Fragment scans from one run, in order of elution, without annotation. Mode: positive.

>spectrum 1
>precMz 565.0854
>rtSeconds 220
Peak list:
116.9682: 3.2
195.0349: 28.9
268.9487: 7.1
310.9838: 3.5
310.9987: 7.5
329.0097: 16.2
371.0547: 100.0
509.1826: 5.3

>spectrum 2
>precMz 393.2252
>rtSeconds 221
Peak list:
59.0615: 22.9
149.0216: 100.0
150.0268: 24.3
286.9685: 33.6
310.9674: 8.8

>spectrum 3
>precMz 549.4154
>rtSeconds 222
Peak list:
89.0607: 11.3
119.0874: 14.4
356.0629: 11.7
414.7637: 11.3
489.2573: 11.1
516.1193: 13.2
532.1620: 35.6
532.2791: 38.7
540.8983: 28.8
549.4165: 100.0

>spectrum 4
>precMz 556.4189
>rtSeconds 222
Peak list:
177.0909: 70.8
225.0599: 9.3
355.0687: 12.1
357.0709: 22.9
371.1016: 9.4
371.2269: 17.1
373.0996: 43.2
494.2440: 8.6
496.2312: 8.6
556.4245: 100.0

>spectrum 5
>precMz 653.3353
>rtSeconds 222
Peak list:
369.1824: 14.2
447.1619: 8.4
523.1984: 5.0
524.2045: 15.8
541.1562: 11.5
579.2733: 4.1
580.2685: 21.7
597.2235: 33.7
636.3283: 100.0
653.3424: 27.4

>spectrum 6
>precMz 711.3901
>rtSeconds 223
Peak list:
59.0630: 28.6
135.0644: 17.4
136.0648: 10.9
537.0267: 10.5
538.0191: 66.1
599.0256: 10.8
600.0333: 40.9
616.0504: 11.0
616.0718: 11.6
711.3901: 100.0

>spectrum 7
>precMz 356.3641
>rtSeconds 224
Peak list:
59.0627: 100.0
161.0981: 12.4
249.1878: 6.6
253.1425: 6.6
296.2939: 4.8
298.3089: 23.8
339.2553: 3.8
339.3254: 8.3
339.3442: 19.6
356.3691: 19.4

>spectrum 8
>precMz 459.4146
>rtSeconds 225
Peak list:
59.0624: 100.0
195.0378: 11.4
237.0993: 22.7
248.1062: 15.5
256.9637: 7.9
325.2424: 35.4
338.9533: 36.2
338.9740: 33.2
396.9905: 29.4
442.1318: 10.3

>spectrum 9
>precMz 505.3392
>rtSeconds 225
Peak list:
59.0629: 28.3
89.0598: 3.8
133.0863: 5.3
177.1166: 6.9
195.0343: 3.1
447.2985: 6.9
488.2412: 2.8
488.3691: 1.4
496.8792: 8.7
505.3388: 100.0

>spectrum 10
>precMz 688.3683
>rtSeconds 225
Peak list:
105.0700: 17.5
431.0661: 8.8
431.2262: 54.5
549.2816: 9.3
551.2864: 48.4
653.1174: 15.5
671.1080: 8.8
671.3246: 30.3
671.3484: 47.6
688.3663: 100.0

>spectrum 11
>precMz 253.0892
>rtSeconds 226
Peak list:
59.0625: 33.8
88.9372: 2.7
114.9526: 2.7
116.9680: 63.4
134.9780: 4.9
152.9887: 3.3
195.0360: 100.0
253.0910: 12.9

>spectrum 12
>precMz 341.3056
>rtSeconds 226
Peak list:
152.0580: 15.8
152.0637: 26.3
165.0663: 10.9
166.0733: 16.5
178.9863: 17.1
228.1026: 19.3
229.0421: 22.6
236.9491: 29.5
265.0683: 13.9
341.3029: 100.0

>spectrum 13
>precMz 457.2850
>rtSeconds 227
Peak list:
250.9944: 20.8
256.9682: 11.8
289.0901: 16.7
314.9872: 13.1
323.2229: 15.5
341.2384: 13.6
345.1621: 10.3
396.9890: 25.3
401.2231: 100.0
440.2687: 20.6

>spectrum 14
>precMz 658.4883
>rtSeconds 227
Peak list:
133.0663: 2.1
133.0863: 1.9
177.0905: 32.8
400.9954: 1.5
459.2569: 4.3
459.2715: 2.2
554.2997: 3.0
623.1411: 1.8
641.4830: 1.4
658.4895: 100.0

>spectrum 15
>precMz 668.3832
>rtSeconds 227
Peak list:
341.0138: 3.7
353.1874: 7.5
539.2375: 4.6
595.2877: 3.6
595.3128: 5.5
651.3549: 100.0
668.3821: 28.5

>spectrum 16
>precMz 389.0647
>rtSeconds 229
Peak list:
116.9672: 31.3
134.9773: 5.4
152.9906: 2.9
195.0356: 100.0
329.0135: 3.5
371.0539: 20.9
389.0643: 6.0

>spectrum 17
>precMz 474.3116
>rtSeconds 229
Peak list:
59.0618: 3.9
116.9683: 8.1
195.0332: 28.0
289.1012: 29.9
345.1651: 11.3
401.2144: 42.0
401.2314: 66.0
457.2797: 100.0
457.3014: 24.1
474.3073: 5.5

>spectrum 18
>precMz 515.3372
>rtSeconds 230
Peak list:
59.0623: 3.2
195.0361: 17.3
334.9318: 15.1
459.1754: 4.4
515.3430: 100.0

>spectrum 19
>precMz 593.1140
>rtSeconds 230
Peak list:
135.0628: 2.8
184.0820: 1.6
426.9224: 7.4
593.1121: 100.0

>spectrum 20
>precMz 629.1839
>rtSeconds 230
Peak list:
59.0623: 36.8
59.0690: 26.0
355.0717: 49.2
356.0602: 15.6
371.0859: 26.5
371.1049: 55.6
372.1012: 37.1
444.8810: 17.4
569.2630: 19.7
629.1888: 100.0

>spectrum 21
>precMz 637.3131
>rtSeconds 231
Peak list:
59.0632: 8.5
393.0809: 4.8
525.1854: 20.2
581.2235: 13.5
581.2483: 7.7
592.9853: 5.9
637.3085: 100.0

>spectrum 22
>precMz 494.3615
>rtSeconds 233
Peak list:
155.0088: 3.8
322.3451: 26.9
340.3572: 19.8
374.2760: 31.7
392.2933: 3.6
420.3246: 9.7
434.2923: 53.8
476.3518: 11.7
477.3323: 3.5
494.3582: 100.0

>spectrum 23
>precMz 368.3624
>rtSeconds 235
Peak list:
59.0639: 100.0
101.0613: 36.4
149.0238: 49.0
307.9737: 73.4
307.9891: 19.9
325.9963: 30.6
333.2070: 22.7
351.1928: 31.8
351.2219: 44.5
351.2389: 38.2

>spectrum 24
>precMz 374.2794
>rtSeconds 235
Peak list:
59.0633: 35.0
163.0763: 33.3
187.9259: 26.8
269.9972: 96.3
339.2905: 100.0
357.1756: 36.9
357.2695: 49.2
357.3080: 61.5
358.0665: 61.6
358.0950: 49.3

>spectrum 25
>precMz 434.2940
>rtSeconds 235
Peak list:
195.0352: 12.3
207.0302: 10.1
209.0282: 7.6
284.9589: 11.9
313.9284: 9.4
329.9678: 25.6
374.2722: 100.0
392.2843: 26.8
417.1629: 10.8
434.2949: 89.4

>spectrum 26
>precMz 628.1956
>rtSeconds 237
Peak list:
223.0638: 36.5
266.9994: 19.8
281.0512: 24.5
297.0818: 12.3
341.0184: 23.3
355.0697: 100.0
371.1008: 88.7
429.0883: 22.7
445.1194: 35.8
628.1925: 33.6

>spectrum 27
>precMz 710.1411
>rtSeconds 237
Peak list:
135.0625: 24.4
462.9937: 10.4
537.0211: 100.0
555.0281: 13.4
599.0303: 36.9
599.0635: 13.9
615.0370: 15.1
615.0622: 44.6
650.1138: 27.7
710.1517: 21.7

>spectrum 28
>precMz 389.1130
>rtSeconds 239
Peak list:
116.9684: 25.5
134.9802: 5.9
152.9894: 2.4
195.0360: 100.0
263.0224: 3.1
371.0555: 17.3

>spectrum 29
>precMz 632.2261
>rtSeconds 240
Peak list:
225.0607: 25.0
356.0720: 25.1
357.0681: 77.4
358.0709: 35.9
359.0660: 52.4
372.1034: 25.0
373.1000: 100.0
374.1002: 40.0
375.0974: 67.0
449.1150: 25.0

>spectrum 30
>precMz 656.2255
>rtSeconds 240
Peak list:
177.1246: 3.8
463.1288: 15.3
639.3105: 10.8
656.2311: 100.0

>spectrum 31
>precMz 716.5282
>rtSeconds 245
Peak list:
113.1350: 1.4
133.0688: 1.9
177.0898: 20.0
177.1291: 2.6
326.3387: 3.2
391.2833: 3.0
503.2718: 2.8
575.4234: 1.7
601.5320: 3.2
716.5269: 100.0

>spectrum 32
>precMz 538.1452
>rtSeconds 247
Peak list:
191.0005: 9.4
207.0338: 24.5
223.0650: 80.2
225.0447: 29.3
281.0522: 100.0
297.0832: 21.5
299.0609: 37.1
503.1001: 5.4
521.1149: 26.1
538.1401: 6.5

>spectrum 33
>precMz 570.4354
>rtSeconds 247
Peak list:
89.0595: 2.3
133.0647: 3.6
177.0906: 58.2
371.2092: 12.2
553.4030: 4.9
570.4368: 100.0

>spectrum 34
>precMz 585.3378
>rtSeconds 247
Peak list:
116.9676: 10.1
195.0357: 100.0

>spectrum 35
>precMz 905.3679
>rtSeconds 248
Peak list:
769.2996: 2.3
770.2939: 3.2
809.3179: 2.1
810.3339: 3.6
885.3691: 9.1
886.3541: 3.2
886.3845: 3.3
887.3680: 7.8
888.3731: 100.0

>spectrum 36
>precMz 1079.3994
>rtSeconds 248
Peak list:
116.9675: 2.3
195.0355: 39.9
907.3377: 2.0
907.3655: 7.3
988.1980: 1.6
1039.3264: 1.6
1075.9124: 2.2
1079.3927: 100.0

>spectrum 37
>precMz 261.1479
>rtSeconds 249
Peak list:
98.9752: 100.0
99.9762: 9.5
140.0022: 15.5
141.0035: 9.9
159.0150: 9.0
160.0028: 17.6
160.0328: 15.0
180.9744: 9.6
201.0548: 48.9
244.1563: 14.9

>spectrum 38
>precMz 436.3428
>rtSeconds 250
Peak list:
71.0875: 2.9
149.0242: 79.0
249.2124: 27.0
271.9715: 42.3
278.2074: 70.1
289.9840: 40.8
314.9784: 24.3
401.2425: 20.5
419.2402: 35.0
436.3464: 100.0

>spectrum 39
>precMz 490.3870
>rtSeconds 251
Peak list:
83.0868: 7.7
100.1146: 84.1
137.0558: 29.5
195.0391: 58.7
238.0939: 100.0
473.1465: 54.9
473.3153: 54.9

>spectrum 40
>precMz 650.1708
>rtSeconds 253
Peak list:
135.0626: 75.0
326.9680: 36.0
388.9826: 45.8
477.0554: 100.0
539.0078: 54.5
539.0642: 69.0
555.0408: 36.1
555.0942: 46.3
615.0908: 52.3
650.1693: 96.6

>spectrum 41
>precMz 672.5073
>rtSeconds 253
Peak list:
133.0646: 1.9
177.0904: 27.6
355.0732: 1.9
459.2560: 4.2
547.0167: 1.8
559.0617: 1.6
637.1584: 2.1
655.3370: 1.5
655.3760: 2.3
672.5021: 100.0

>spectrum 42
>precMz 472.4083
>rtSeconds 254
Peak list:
59.0624: 33.0
196.0377: 9.0
219.1793: 4.8
351.2509: 24.1
352.2577: 100.0
370.2681: 39.8
412.3048: 26.1
413.2568: 13.1
437.3434: 20.2
472.4053: 34.9

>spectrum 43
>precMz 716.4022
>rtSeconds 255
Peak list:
119.0848: 23.2
133.0651: 5.0
413.2174: 4.7
431.2244: 10.5
497.1952: 5.9
563.2841: 21.7
565.2836: 6.4
565.3040: 33.0
699.3691: 100.0
716.3998: 84.8

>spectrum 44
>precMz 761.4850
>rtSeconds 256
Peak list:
179.1055: 2.3
203.1405: 2.0
219.1745: 78.7
688.3801: 3.0
688.4126: 5.1
701.3937: 6.0
744.4390: 2.8
744.4648: 7.9
761.4831: 100.0

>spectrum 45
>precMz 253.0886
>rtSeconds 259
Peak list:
59.0627: 39.8
88.9383: 2.7
114.9528: 3.4
116.9678: 75.3
134.9787: 5.9
195.0359: 100.0
253.0876: 10.8

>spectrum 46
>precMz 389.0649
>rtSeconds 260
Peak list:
116.9684: 33.8
134.9777: 3.4
195.0354: 100.0
371.0529: 19.1
389.0612: 9.6

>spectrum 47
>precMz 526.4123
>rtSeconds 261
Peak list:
89.0594: 5.1
133.0636: 15.4
177.0901: 76.6
327.1798: 10.5
327.2027: 19.3
431.0856: 5.2
509.0980: 7.5
509.1666: 5.6
509.3958: 9.4
526.4196: 100.0

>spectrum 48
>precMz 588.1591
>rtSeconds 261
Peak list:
73.0461: 15.0
135.0638: 51.5
326.9632: 69.0
344.9774: 16.9
415.0407: 29.2
465.0115: 11.2
477.0534: 100.0
493.0837: 44.8
553.1176: 18.4
588.1603: 44.9

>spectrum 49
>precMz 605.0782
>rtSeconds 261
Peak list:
217.0197: 74.2
235.0329: 2.2
411.0456: 100.0
605.0845: 17.8

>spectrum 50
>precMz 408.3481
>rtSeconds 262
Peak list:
107.0500: 10.5
149.0234: 100.0
149.0601: 23.4
167.0335: 11.4
167.0719: 38.4
195.1221: 11.2
261.1485: 7.6
335.2548: 35.7
391.2874: 52.5
408.3432: 22.3

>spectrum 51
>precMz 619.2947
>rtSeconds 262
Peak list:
417.2327: 3.2
515.0007: 3.6
555.0089: 3.7
559.0558: 13.2
559.0925: 4.1
563.2265: 6.2
575.2084: 3.8
575.2524: 3.8
589.2871: 24.6
619.2925: 100.0

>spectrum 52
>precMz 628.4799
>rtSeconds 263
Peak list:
177.0910: 32.0
223.0617: 10.9
281.0520: 14.8
341.0191: 8.3
355.0695: 56.1
371.1009: 49.5
429.0872: 11.2
445.1195: 18.1
611.4321: 12.5
628.4762: 100.0

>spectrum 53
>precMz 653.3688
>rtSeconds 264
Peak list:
59.0614: 47.5
314.9870: 75.8
339.1642: 39.3
447.1730: 100.0
459.2421: 32.7
479.0490: 70.1
542.0699: 88.8
558.0992: 66.7
593.2220: 65.0
593.2837: 66.9

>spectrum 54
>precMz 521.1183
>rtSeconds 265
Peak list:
195.0352: 14.5
207.0293: 50.9
223.0636: 89.3
225.0430: 30.4
225.0602: 6.8
267.0062: 9.9
281.0497: 100.0
297.0791: 7.8
299.0613: 52.8
503.1033: 13.6

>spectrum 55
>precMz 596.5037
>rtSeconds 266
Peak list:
89.0599: 15.9
179.1003: 15.7
184.0751: 14.7
185.0743: 23.0
401.2039: 13.0
477.3891: 29.3
536.2608: 20.1
561.4509: 34.9
579.4858: 25.0
596.5032: 100.0

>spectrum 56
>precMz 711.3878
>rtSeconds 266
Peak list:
135.0621: 21.1
197.0772: 10.8
538.0250: 47.1
600.0403: 55.5
616.0692: 29.7
676.0678: 7.8
676.1060: 35.3
694.0888: 10.6
694.1126: 21.4
711.3856: 100.0

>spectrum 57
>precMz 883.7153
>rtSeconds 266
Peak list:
117.0933: 5.0
175.1331: 7.2
233.1765: 9.7
523.4146: 3.0
599.4297: 100.0
698.5269: 2.6
825.5894: 2.8
866.6599: 6.7
866.6994: 39.7
883.7188: 90.7

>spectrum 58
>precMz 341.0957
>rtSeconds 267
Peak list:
98.9756: 5.4
151.0507: 2.7
165.0727: 18.8
247.0547: 5.1
251.0436: 5.2
281.0464: 15.5
304.9020: 5.7
341.0939: 100.0

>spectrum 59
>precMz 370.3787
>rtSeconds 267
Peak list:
59.0631: 100.0
59.0874: 2.1
265.9834: 2.2
312.3192: 10.6
312.3453: 5.4
353.2406: 3.8
353.3405: 9.5
370.3799: 37.9

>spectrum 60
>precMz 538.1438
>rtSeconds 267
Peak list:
207.0319: 41.5
209.0111: 6.0
223.0631: 100.0
225.0414: 19.6
281.0508: 79.9
297.0824: 8.6
299.0614: 29.3
503.1051: 8.7
521.1175: 31.3
538.1448: 19.0

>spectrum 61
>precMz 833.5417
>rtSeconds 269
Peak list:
219.1752: 16.0
659.9830: 16.0
660.0140: 9.3
686.3772: 14.0
704.3705: 8.9
704.3970: 12.4
722.0110: 19.4
738.0558: 14.5
816.5157: 13.4
833.5458: 100.0

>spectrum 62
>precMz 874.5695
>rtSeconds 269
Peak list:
57.0729: 5.8
59.0625: 3.0
537.0883: 13.4
575.4951: 7.7
611.0344: 33.4
689.6321: 92.2
689.6560: 42.3
874.5661: 100.0

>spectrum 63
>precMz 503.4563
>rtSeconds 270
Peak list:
123.1187: 6.5
147.0655: 3.6
281.0468: 20.7
299.0663: 7.6
361.3259: 21.7
364.3175: 7.0
415.0285: 4.5
430.3644: 35.1
443.3282: 21.7
503.4572: 100.0

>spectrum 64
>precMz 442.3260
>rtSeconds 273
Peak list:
104.9918: 12.6
359.1639: 11.0
360.3228: 100.0
442.3287: 15.0

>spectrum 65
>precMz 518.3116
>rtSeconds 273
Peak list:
180.9777: 21.6
223.0726: 8.1
313.2773: 6.4
341.0148: 21.7
360.3236: 95.0
429.0947: 5.6
458.3105: 5.8
485.1206: 42.6
501.1583: 24.3
518.3113: 100.0

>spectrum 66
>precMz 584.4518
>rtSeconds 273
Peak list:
133.0638: 12.0
177.0911: 81.7
195.0350: 5.1
195.0432: 5.1
371.2056: 17.6
372.0579: 5.6
390.0653: 10.1
524.2559: 5.0
567.4372: 10.4
584.4514: 100.0

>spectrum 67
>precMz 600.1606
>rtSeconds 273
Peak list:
207.0318: 10.3
223.0678: 8.6
343.0605: 9.6
400.9806: 100.0
415.0304: 18.1
415.0417: 13.8
477.0480: 12.5
489.0544: 94.2
493.0963: 11.5
505.0808: 54.8

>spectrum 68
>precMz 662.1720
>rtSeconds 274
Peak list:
324.3348: 7.4
400.9861: 98.3
418.9930: 10.1
477.0479: 20.8
489.0553: 100.0
539.0571: 9.6
551.0662: 17.1
555.1053: 8.5
567.0585: 9.8
662.1721: 38.5

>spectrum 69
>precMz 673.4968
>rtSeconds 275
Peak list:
124.9914: 4.9
184.0735: 100.0
335.1227: 30.7
336.1221: 16.7
338.3311: 4.6
429.0941: 3.9
430.0855: 7.8
589.5906: 4.6
605.3052: 6.2
655.4835: 4.8

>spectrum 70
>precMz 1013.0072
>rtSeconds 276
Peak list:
321.3148: 2.7
338.3409: 85.0
675.3175: 10.2
675.6736: 100.0

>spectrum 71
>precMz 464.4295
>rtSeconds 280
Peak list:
180.9961: 4.6
195.1290: 3.4
197.0051: 2.9
248.0619: 3.3
249.0604: 4.9
423.3255: 3.3
429.2478: 100.0
447.2549: 3.9
447.4052: 50.8
464.4258: 14.5

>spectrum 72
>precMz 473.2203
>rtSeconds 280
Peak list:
147.0205: 13.3
147.1172: 4.5
165.0312: 4.9
210.9921: 3.3
229.0017: 5.2
305.0335: 5.3
335.1774: 2.8
361.0956: 12.7
417.1588: 100.0
473.2209: 40.5

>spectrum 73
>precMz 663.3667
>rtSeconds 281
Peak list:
400.9859: 13.6
401.9851: 34.9
478.0546: 16.1
489.0484: 8.8
490.0543: 30.7
540.0697: 6.8
552.0766: 10.6
568.1066: 5.5
605.3189: 9.6
663.3632: 100.0

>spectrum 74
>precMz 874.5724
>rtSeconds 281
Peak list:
59.0631: 3.9
195.0361: 4.4
253.0878: 10.8
575.5061: 12.3
577.5107: 5.4
603.5327: 3.1
611.0226: 3.3
680.3749: 6.6
689.6401: 22.1
874.5596: 100.0

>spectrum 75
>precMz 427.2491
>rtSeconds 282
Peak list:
164.9856: 9.4
179.0016: 14.5
180.9847: 5.0
194.9918: 14.7
247.0623: 6.3
261.0659: 5.2
263.0556: 11.3
265.0728: 1.7
344.9814: 2.0
427.2529: 100.0

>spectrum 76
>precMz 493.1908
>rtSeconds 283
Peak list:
223.0527: 25.0
270.2471: 9.6
281.0425: 7.4
282.0467: 7.4
287.0317: 7.5
385.1103: 8.6
386.1151: 25.9
417.1566: 19.3
433.1626: 9.2
493.1970: 100.0

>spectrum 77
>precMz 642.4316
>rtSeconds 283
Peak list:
453.1177: 5.6
509.1815: 8.2
512.1910: 12.4
513.1965: 12.5
568.2551: 7.0
569.2552: 11.8
621.3142: 6.4
624.3172: 10.1
625.3211: 100.0
625.4092: 7.4

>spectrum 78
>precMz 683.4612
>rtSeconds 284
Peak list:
454.1294: 3.5
509.1818: 3.8
510.1872: 10.0
511.1937: 13.0
566.2533: 7.9
567.2551: 15.6
621.3071: 5.7
622.3131: 19.1
623.3171: 100.0
683.4660: 5.2

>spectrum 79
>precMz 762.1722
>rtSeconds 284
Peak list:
355.0677: 56.7
400.9778: 60.2
429.0868: 48.6
505.0758: 100.0
505.1020: 67.6
579.1215: 53.5
695.4767: 57.1
727.1279: 81.1
727.1484: 64.8
745.2444: 65.7

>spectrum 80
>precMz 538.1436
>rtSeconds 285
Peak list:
207.0318: 24.4
223.0627: 65.9
225.0421: 12.9
281.0508: 100.0
297.0817: 12.2
299.0616: 31.0
400.9840: 17.6
503.1061: 44.4
521.1184: 74.0
538.1450: 30.4

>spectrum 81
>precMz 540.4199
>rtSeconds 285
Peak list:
177.0912: 24.1
223.0621: 30.4
225.0612: 33.3
281.0501: 41.0
282.0512: 26.6
283.0475: 66.5
355.0676: 33.2
505.1029: 37.7
523.1177: 100.0
540.4253: 29.0

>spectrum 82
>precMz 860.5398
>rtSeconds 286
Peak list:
237.0811: 10.7
361.2716: 100.0
385.2726: 99.0
621.3145: 17.8
671.4996: 6.8
807.4933: 6.3
825.4988: 9.2
825.5320: 14.8
843.5090: 53.6
860.5370: 19.8

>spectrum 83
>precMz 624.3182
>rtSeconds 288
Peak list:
223.0526: 2.7
280.1170: 2.7
455.1304: 3.7
456.1303: 4.4
510.1852: 2.7
511.1884: 11.6
512.1918: 17.1
567.2557: 5.1
568.2526: 15.3
624.3176: 100.0

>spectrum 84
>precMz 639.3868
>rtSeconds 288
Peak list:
335.1765: 10.6
336.1798: 12.7
453.1216: 11.4
454.1250: 13.9
509.1827: 25.6
510.1857: 34.3
565.2454: 14.7
566.2475: 42.2
621.3075: 16.3
622.3087: 100.0

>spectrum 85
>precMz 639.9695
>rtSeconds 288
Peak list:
223.0518: 7.7
279.1143: 5.8
336.1804: 6.5
453.1216: 7.3
454.1257: 11.0
509.1831: 16.4
510.1872: 44.9
566.2493: 34.5
622.3099: 100.0
623.3172: 10.7

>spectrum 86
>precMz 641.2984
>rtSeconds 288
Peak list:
454.1225: 2.3
455.1265: 3.7
456.1278: 2.9
510.1889: 4.9
511.1889: 14.2
512.1921: 17.7
567.2526: 7.8
568.2542: 15.8
623.3127: 19.2
624.3175: 100.0

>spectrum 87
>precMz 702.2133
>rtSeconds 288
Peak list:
223.0637: 26.6
281.0513: 29.3
297.0818: 17.8
341.0182: 44.7
355.0694: 100.0
371.1011: 92.4
429.0880: 74.7
445.1196: 65.0
667.1726: 20.6
702.2108: 63.2

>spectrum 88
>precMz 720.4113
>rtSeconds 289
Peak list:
100.1129: 10.3
267.0012: 1.4
268.9771: 2.0
341.0156: 3.0
355.0693: 3.8
429.0901: 1.6
621.3064: 5.2
621.3257: 2.9
660.2505: 2.7
720.4100: 100.0

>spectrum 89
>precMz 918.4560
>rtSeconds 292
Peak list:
503.1853: 69.5
521.1957: 2.9
590.2151: 1.8
831.4234: 25.2
918.4578: 100.0

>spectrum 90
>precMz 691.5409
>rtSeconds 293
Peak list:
69.0445: 1.9
69.0563: 1.9
184.0740: 29.1
217.0149: 3.3
355.0618: 2.1
631.4443: 20.5
691.5334: 100.0

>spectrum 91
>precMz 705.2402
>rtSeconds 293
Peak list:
355.0698: 63.4
356.0711: 86.6
357.0675: 100.0
358.0677: 79.5
372.1011: 80.2
373.0987: 99.1
374.0982: 73.4
432.0859: 82.0
447.1147: 62.8
448.1173: 77.3

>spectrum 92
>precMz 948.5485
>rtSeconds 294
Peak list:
622.3180: 6.3
671.4968: 100.0
671.5261: 15.2
931.5229: 23.5
948.5499: 20.5

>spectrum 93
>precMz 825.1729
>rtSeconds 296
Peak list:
59.0633: 17.5
184.0709: 19.5
185.0791: 2.3
385.3111: 1.7
491.3727: 2.8
551.5071: 8.1
641.4573: 3.2
643.3152: 8.5
771.6138: 2.3
825.1777: 100.0

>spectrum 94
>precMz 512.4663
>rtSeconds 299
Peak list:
85.0299: 2.9
89.0617: 1.9
133.0881: 2.9
177.1158: 1.5
327.2007: 10.0
417.0919: 2.2
453.4011: 1.8
479.0910: 2.6
495.3899: 2.5
512.4664: 100.0

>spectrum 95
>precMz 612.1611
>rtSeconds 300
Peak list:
207.0315: 8.4
223.0632: 23.1
266.9993: 12.2
281.0505: 86.9
297.0818: 41.2
299.0596: 31.5
355.0693: 100.0
371.1008: 41.1
595.1326: 17.4
612.1587: 71.7

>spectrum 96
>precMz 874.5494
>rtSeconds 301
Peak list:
59.0632: 4.8
195.0348: 8.4
253.0880: 25.4
254.0915: 6.4
313.2763: 6.1
597.4847: 100.0
679.3608: 3.3
680.3647: 25.3
689.6440: 15.5
857.5114: 22.0

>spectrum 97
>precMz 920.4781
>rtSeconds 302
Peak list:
503.1935: 6.8
505.1992: 82.5
523.2145: 2.2
577.5090: 5.0
833.4414: 40.4
920.4763: 100.0

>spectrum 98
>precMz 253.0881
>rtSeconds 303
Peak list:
59.0632: 42.6
88.9377: 2.5
114.9522: 2.5
116.9683: 68.1
134.9776: 4.4
152.9892: 2.4
195.0362: 100.0
253.0888: 14.5

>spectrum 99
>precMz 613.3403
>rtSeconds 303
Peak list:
195.0360: 37.6
281.0506: 75.8
282.0521: 79.6
297.0799: 34.2
298.0828: 43.2
299.0604: 30.5
355.0701: 57.2
356.0701: 100.0
372.1024: 51.7
596.1370: 42.0

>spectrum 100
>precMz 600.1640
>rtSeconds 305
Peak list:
207.0319: 13.0
223.0560: 11.1
266.9934: 10.4
281.0535: 34.1
297.0777: 11.0
400.9856: 78.4
415.0374: 10.8
489.0558: 64.8
583.1279: 100.0
600.1592: 57.7

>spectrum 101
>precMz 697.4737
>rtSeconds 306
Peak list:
59.0631: 2.8
146.9786: 3.0
184.0766: 2.6
474.4630: 6.2
514.4582: 67.4
534.3484: 3.7
636.3884: 3.2
638.4469: 100.0
667.4072: 2.4

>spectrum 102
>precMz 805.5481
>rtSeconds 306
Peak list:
552.3475: 12.8
643.2855: 9.7
723.5642: 10.3
725.5587: 17.6
743.4359: 13.4
745.3780: 14.4
770.5193: 46.9
788.4873: 28.0
788.5188: 45.4
805.5396: 100.0

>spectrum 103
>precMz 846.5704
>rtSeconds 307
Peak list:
389.0640: 6.1
575.5068: 4.5
630.4566: 6.5
661.6053: 11.8
661.6269: 6.0
673.0486: 9.9
759.4351: 6.3
786.4282: 10.5
828.5692: 4.4
846.5740: 100.0

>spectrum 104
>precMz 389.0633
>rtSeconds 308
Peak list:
116.9680: 27.3
134.9798: 4.2
195.0364: 100.0
329.0096: 2.5
371.0533: 22.7
389.0644: 7.5

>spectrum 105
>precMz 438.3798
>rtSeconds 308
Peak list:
59.0626: 14.7
85.1020: 7.0
89.0583: 11.7
133.0859: 58.7
149.0247: 24.8
150.0310: 6.2
239.1492: 100.0
421.2652: 31.3
421.3426: 62.6
438.3862: 63.9

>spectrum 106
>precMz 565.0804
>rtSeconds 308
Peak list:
116.9708: 3.7
195.0354: 27.2
294.9983: 2.2
310.9980: 7.6
329.0069: 20.4
353.0306: 2.1
371.0547: 100.0
565.0795: 9.7

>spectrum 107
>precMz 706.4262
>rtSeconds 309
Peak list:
104.1070: 5.5
184.0738: 4.3
356.0760: 2.4
543.2992: 2.9
587.3279: 4.6
590.3708: 2.3
590.3879: 3.1
646.3926: 6.4
646.4163: 2.4
706.4338: 100.0

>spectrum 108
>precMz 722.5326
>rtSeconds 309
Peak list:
184.0730: 12.2
460.9476: 11.2
537.0211: 6.7
549.0098: 10.9
549.0422: 5.2
611.0314: 12.2
627.0673: 7.2
687.0929: 8.4
705.1240: 5.9
722.5327: 100.0

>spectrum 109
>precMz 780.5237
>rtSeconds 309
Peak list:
184.0742: 16.8
264.2671: 24.0
502.4890: 18.5
520.5090: 20.4
538.5135: 8.0
550.3452: 6.5
639.4656: 7.0
682.5544: 100.0
700.5799: 51.0
763.5641: 5.7

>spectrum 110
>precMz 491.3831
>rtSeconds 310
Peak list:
59.0632: 74.8
195.0354: 5.4
402.9769: 11.7
491.3821: 100.0

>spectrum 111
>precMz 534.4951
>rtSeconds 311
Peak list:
59.0693: 18.5
151.0967: 15.5
239.2299: 17.8
239.2473: 13.0
397.0352: 12.5
397.0591: 16.7
405.2952: 100.0
439.1245: 13.2
517.2205: 19.1
534.4884: 57.1

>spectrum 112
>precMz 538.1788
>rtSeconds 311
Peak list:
266.9908: 12.9
281.0510: 41.8
297.0856: 12.8
341.0180: 38.0
341.0547: 20.0
355.0691: 100.0
357.0945: 24.2
371.1016: 21.9
429.0824: 42.6
538.1791: 51.5

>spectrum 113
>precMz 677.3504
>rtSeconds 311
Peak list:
59.0644: 34.0
184.0660: 7.6
184.0775: 11.4
185.0726: 7.6
358.9779: 5.3
616.8862: 7.0
619.3406: 52.3
677.3561: 100.0

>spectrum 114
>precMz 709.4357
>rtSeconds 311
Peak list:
59.0638: 5.9
184.0698: 1.3
217.0233: 2.9
627.2950: 1.2
709.4332: 100.0

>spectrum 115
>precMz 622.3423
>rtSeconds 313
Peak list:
223.0453: 7.9
224.0519: 7.5
429.0936: 9.9
437.1224: 20.9
493.1888: 52.3
510.1896: 26.5
515.1561: 25.8
549.2520: 37.5
566.2648: 23.6
605.3112: 100.0

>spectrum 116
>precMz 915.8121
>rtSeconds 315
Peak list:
59.0625: 5.8
237.0756: 2.4
638.5155: 5.5
721.5539: 3.9
723.5262: 18.0
724.5281: 17.5
818.6050: 4.6
857.5385: 5.7
898.5987: 6.5
915.8093: 100.0

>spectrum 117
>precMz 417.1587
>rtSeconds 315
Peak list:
57.0721: 53.5
214.9162: 19.8
215.1432: 39.6
229.0028: 81.7
271.1877: 100.0
335.1737: 37.1
361.0971: 51.3

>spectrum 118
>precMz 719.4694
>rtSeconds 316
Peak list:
184.0739: 46.4
219.1750: 100.0
220.2245: 4.5
496.2919: 5.4
604.5459: 3.0
646.3835: 11.6
702.4525: 93.9
719.4723: 63.5

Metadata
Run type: pooled QC
Method: positive ion mode
Project: Metabolomics Workbench ST000667 - GNPS - Diabetic Microvascular Plasma/Tissue Comparison
Keywords: Metabolomics Workbench, ST000667, MS analysis
